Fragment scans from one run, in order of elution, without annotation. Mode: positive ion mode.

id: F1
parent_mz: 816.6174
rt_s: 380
mz_array: [184.074,605.549,631.564,758.569]
intensity_array: [176,190,61,1000]

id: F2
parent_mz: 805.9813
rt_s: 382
mz_array: [184.074,339.290,605.548,649.518,747.570,790.570]
intensity_array: [247,28,147,1000,70,227]

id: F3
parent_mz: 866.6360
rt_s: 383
mz_array: [184.074,655.566,681.580,782.569,808.585,840.572,866.630]
intensity_array: [178,490,30,110,1000,241,236]

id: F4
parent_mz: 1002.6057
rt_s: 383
mz_array: [184.074,655.566,681.579,808.584,840.575,866.628,1002.612]
intensity_array: [103,53,34,1000,33,129,70]

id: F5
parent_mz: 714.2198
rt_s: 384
mz_array: [184.074,203.179,313.280,350.226,350.246,361.272,569.495,577.507,577.529,599.503,655.493,655.529,655.569,692.554,710.508,710.537]
intensity_array: [133,53,117,44,102,205,99,73,88,1000,23,23,335,637,354,120]

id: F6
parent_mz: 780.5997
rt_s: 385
mz_array: [184.074,597.485,599.504,600.506,601.516,602.521,639.522,721.474,743.540]
intensity_array: [160,43,115,21,91,1000,54,53,403]

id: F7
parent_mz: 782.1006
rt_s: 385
mz_array: [184.074,597.483,599.505,601.513,602.520,639.521,721.474,743.543,780.556]
intensity_array: [435,63,55,22,392,69,64,169,1000]

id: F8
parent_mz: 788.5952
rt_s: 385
mz_array: [164.010,184.074,185.078,186.079,187.081,603.532,625.518,647.501,745.480,786.036,786.108,786.593,788.593]
intensity_array: [10,169,71,60,12,26,11,96,47,5,9,30,1000]

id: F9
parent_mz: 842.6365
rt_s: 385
mz_array: [184.074,657.570,784.583,788.595,842.634]
intensity_array: [123,32,1000,87,185]

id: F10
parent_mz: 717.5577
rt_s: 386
mz_array: [184.074,575.503,576.506]
intensity_array: [131,188,1000]

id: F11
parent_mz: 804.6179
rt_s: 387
mz_array: [184.074,185.077,186.078,605.550,621.486,649.517,745.478,746.570,761.445,787.595]
intensity_array: [179,35,21,37,32,26,27,290,57,1000]

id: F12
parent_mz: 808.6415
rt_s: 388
mz_array: [86.099,184.074,522.357,746.564,804.559,806.029]
intensity_array: [23,1000,22,22,28,127]

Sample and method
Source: Rattus norvegicus
Preparation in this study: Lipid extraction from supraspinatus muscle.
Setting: left shoulder
Material: supraspinatus muscle
Health: rotator cuff tear
Time: 30 days after surgery
Project: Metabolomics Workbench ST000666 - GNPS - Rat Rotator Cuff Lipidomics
